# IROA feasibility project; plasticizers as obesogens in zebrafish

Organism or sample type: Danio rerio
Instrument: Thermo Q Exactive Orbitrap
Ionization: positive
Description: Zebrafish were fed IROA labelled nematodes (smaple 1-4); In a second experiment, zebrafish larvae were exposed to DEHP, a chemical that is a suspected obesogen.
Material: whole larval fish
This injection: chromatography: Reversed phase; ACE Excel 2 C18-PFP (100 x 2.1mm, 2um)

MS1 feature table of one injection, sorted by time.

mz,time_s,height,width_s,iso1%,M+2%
224.062,889,6.0e4,3,-,-
494.173,889,5.6e4,3,-,-
371.100,889,2.9e5,3,32,20
190.071,889,2.7e5,3,-,-
167.055,889,2.6e5,3,-,-
297.081,889,2.3e5,3,26,16
149.044,889,1.8e5,3,-,-
508.188,889,4.1e4,2,48,27
85.076,890,6.8e4,1,-,-
303.252,890,6.7e4,3,-,-
336.309,890,2.5e5,3,21,-
319.283,890,1.4e5,3,19,-
341.265,890,1.2e5,3,20,-
343.286,890,5.3e4,81,-,-
88.076,891,1.3e5,13,-,-
81.521,891,6.4e4,2,-,-
851.252,891,4.4e4,25,-,-
210.221,892,4.5e4,3,-,-
377.324,892,1.9e5,7,23,-
399.308,892,1.7e5,6,24,-
84.058,893,4.4e4,7,-,-
238.198,894,7.8e4,5,-,-
329.210,894,4.4e4,3,-,-
85.076,894,7.0e4,1,-,-
740.524,895,5.4e4,27,-,-
275.258,897,2.1e5,3,19,-
297.239,897,1.7e5,3,18,-
292.283,897,1.0e5,3,23,-
81.521,897,5.6e4,5,-,-
333.299,897,2.3e5,6,21,-
355.280,897,1.9e5,8,22,4
151.096,897,5.5e4,17,-,-
299.256,898,1.2e5,3,23,-
84.058,898,4.2e4,7,-,-
141.091,898,4.1e4,3,-,-
81.521,898,6.0e4,2,-,-
339.289,899,5.7e4,4,31,-
261.185,900,7.0e4,3,19,-
81.520,902,5.3e4,2,-,-
199.169,903,2.7e5,3,13,-
111.117,903,1.5e5,3,10,-
304.248,903,4.1e4,3,28,-
81.521,903,5.9e4,6,-,-
425.215,903,4.6e4,2,26,-
403.231,903,1.3e5,2,24,-
88.076,904,1.3e5,7,-,-
369.125,904,2.8e5,2,21,-
306.299,904,9.7e4,7,-,-
289.273,905,1.2e5,7,17,-
311.255,905,1.2e5,7,22,-
366.373,905,9.9e4,19,26,-
301.215,905,6.2e4,3,23,-
386.152,905,5.6e4,2,24,-
107.070,905,4.1e4,8,-,-
748.528,905,4.6e4,19,54,23
84.058,905,4.2e4,5,-,-
299.256,905,9.4e4,3,19,-
255.231,905,4.8e4,11,19,-
349.201,907,2.1e5,3,22,-
371.182,907,1.5e5,3,24,-
219.065,907,3.8e4,3,-,-
366.226,908,9.8e4,3,21,-
81.520,909,4.7e4,2,-,-
806.566,909,7.3e4,67,-,-
253.288,910,5.3e4,14,24,-
300.290,911,1.6e5,3,22,-
88.076,911,1.3e5,9,-,-
312.325,911,3.7e4,13,-,-
125.096,912,2.7e5,3,8,-
443.238,912,1.3e5,3,24,-
438.283,912,8.6e4,3,28,-
403.247,912,6.2e4,3,22,-
143.106,913,5.9e4,3,-,-
369.125,914,6.2e4,2,20,-
280.263,914,4.4e4,3,23,-
81.521,914,4.3e4,5,-,-
748.520,914,3.8e4,2,-,-
138.066,914,4.6e4,104,-,-
221.153,914,1.1e5,3,15,-
429.261,915,2.1e5,3,25,3
438.379,915,4.2e4,4,-,-
424.307,916,4.7e4,3,32,-
85.076,916,9.8e4,1,-,-
434.465,916,3.7e4,14,29,-
81.520,919,3.8e4,4,-,-
283.262,920,3.9e4,5,-,-
85.076,920,7.6e4,1,-,-
394.354,921,5.2e4,5,30,-
88.076,921,1.2e5,3,-,-
81.520,921,3.8e4,5,-,-
356.353,921,4.2e4,3,-,-
227.200,923,3.8e4,3,-,-
88.076,923,1.2e5,3,-,-
684.204,923,3.9e4,32,-,-
85.076,924,9.7e4,1,-,-
411.211,924,4.2e4,103,-,-
433.992,925,3.8e4,6,28,-
88.076,925,1.2e5,1,-,-
119.086,925,2.2e5,3,10,-
338.342,925,5.0e4,9,28,-
